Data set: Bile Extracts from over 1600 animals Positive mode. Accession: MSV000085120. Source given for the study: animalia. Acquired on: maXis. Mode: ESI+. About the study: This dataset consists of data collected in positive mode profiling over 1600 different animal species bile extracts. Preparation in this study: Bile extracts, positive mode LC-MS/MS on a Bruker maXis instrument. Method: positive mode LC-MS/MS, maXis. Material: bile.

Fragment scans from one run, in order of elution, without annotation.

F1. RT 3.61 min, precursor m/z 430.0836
199.991 : 33
267.092 : 52
316.018 : 25
334.031 : 25
368.083 : 450
369.087 : 76
370.098 : 44
386.093 : 999
387.095 : 179
388.097 : 58
409.111 : 48
412.066 : 55
414.104 : 45
430.083 : 249

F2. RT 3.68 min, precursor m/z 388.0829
136.925 : 185
137.099 : 135
154.937 : 174
172.942 : 158
190.951 : 461
191.034 : 141
199.989 : 445
208.965 : 360
213.969 : 187
250.938 : 159
342.070 : 419
344.100 : 131
360.080 : 999
388.084 : 162

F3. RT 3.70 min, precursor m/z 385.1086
136.923 : 190
154.936 : 68
172.938 : 123
190.915 : 93
190.953 : 999
195.961 : 105
199.989 : 70
208.964 : 305
213.956 : 190
213.968 : 193
231.975 : 61
234.958 : 63
250.933 : 106
360.078 : 170

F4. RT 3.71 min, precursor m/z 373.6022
120.980 : 257
154.933 : 379
172.943 : 455
190.954 : 999
197.986 : 577
199.985 : 351
208.967 : 466
213.964 : 827
232.967 : 313
250.942 : 588
272.037 : 296
272.063 : 283
314.096 : 353
318.998 : 272

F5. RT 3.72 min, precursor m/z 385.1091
135.116 : 104
136.920 : 163
154.932 : 134
172.938 : 319
177.944 : 87
190.953 : 999
195.961 : 151
197.994 : 90
199.990 : 146
208.963 : 448
213.969 : 448
231.984 : 74
250.938 : 289
376.158 : 72

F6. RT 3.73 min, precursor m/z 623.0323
289.943 : 100
331.951 : 128
351.961 : 83
393.971 : 317
413.976 : 127
415.976 : 146
455.985 : 185
475.994 : 184
477.992 : 475
540.007 : 999
541.011 : 103
558.019 : 274
559.022 : 63
623.034 : 944

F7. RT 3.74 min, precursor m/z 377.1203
135.008 : 59
136.924 : 113
154.932 : 62
172.943 : 167
177.948 : 66
190.954 : 999
197.993 : 184
208.967 : 376
213.970 : 443
214.960 : 67
232.979 : 120
250.906 : 64
250.936 : 59
251.000 : 56

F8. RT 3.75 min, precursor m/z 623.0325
289.944 : 59
331.947 : 102
351.958 : 101
393.966 : 185
413.976 : 172
415.972 : 139
455.986 : 185
457.980 : 59
475.990 : 183
477.988 : 385
540.007 : 999
541.008 : 113
558.019 : 322
623.034 : 778

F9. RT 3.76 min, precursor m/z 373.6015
126.024 : 147
190.954 : 497
208.964 : 243
247.921 : 206
249.108 : 999
250.116 : 274
250.945 : 257
274.138 : 404
309.987 : 150
314.105 : 189
328.111 : 134
329.002 : 210
355.938 : 117
356.109 : 140

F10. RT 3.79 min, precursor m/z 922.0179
249.095 : 93
249.115 : 115
253.187 : 55
358.135 : 60
376.128 : 65
395.287 : 60
413.306 : 102
415.307 : 90
426.179 : 61
431.308 : 58
432.088 : 74
433.323 : 71
455.310 : 56
922.011 : 999

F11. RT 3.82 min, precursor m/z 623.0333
289.944 : 87
331.952 : 129
351.960 : 94
393.970 : 235
413.978 : 135
415.974 : 162
455.987 : 201
457.984 : 68
475.993 : 217
477.989 : 409
540.006 : 981
541.011 : 106
558.017 : 317
623.032 : 999

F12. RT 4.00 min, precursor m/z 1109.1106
415.317 : 692
433.330 : 999
434.329 : 314
451.344 : 405
469.354 : 497
513.286 : 407
571.291 : 572
574.337 : 402
937.703 : 559
938.707 : 354
1017.661 : 758
1018.666 : 683
1039.638 : 643
1040.642 : 361
